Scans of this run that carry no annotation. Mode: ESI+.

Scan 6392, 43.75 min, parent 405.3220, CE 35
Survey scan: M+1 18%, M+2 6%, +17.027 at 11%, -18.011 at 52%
341.181	11
387.169	100
388.345	6

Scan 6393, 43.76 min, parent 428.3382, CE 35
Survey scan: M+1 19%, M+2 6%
387.218	100
392.419	4
397.174	4
404.322	30
404.977	30
407.670	4
410.397	17
411.326	5

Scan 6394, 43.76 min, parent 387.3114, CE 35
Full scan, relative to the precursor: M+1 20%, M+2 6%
119.141	13
133.077	13
135.022	100
151.137	18

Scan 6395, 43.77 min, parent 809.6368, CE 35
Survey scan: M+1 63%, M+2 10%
321.297	20
380.955	35
433.162	31
488.401	37
523.270	34
554.761	17
602.396	53
604.330	63
678.675	33
710.732	70
717.491	100
743.138	20
792.516	80

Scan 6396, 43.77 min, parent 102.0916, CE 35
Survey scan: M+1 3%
60.179	100
74.173	17
81.652	49
90.350	13

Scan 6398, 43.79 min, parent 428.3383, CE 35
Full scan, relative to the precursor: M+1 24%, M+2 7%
341.014	6
387.194	100

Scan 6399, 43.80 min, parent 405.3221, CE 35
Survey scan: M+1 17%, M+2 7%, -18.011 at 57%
154.972	8
269.254	14
281.078	4
317.181	5
328.933	6
342.296	30
356.239	7
359.982	7
373.254	4
387.284	100
388.357	87

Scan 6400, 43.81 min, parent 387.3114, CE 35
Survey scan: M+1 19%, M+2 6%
119.025	13
133.065	12
135.062	100
151.067	17

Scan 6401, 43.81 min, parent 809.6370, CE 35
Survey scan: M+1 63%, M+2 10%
242.203	28
291.994	37
401.133	100
437.298	60
491.367	32
493.008	31
587.378	42
711.146	65
750.731	34
760.422	67
792.596	36

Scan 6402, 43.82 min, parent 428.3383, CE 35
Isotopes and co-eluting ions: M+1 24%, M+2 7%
341.091	100
358.354	16
383.086	8
387.223	15
388.294	19
404.680	6
405.691	12
410.914	5

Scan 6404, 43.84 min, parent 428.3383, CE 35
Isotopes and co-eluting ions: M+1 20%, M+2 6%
341.045	8
387.223	100
403.811	9
404.680	50

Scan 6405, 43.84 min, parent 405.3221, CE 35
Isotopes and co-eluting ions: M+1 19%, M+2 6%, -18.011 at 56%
137.122	6
155.154	9
193.066	4
212.069	4
342.383	37
345.349	9
356.132	10
358.955	16
360.174	8
364.287	4
387.206	100
388.428	88
396.156	26

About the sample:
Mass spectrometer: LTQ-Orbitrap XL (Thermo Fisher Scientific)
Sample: a blank or control run
Title: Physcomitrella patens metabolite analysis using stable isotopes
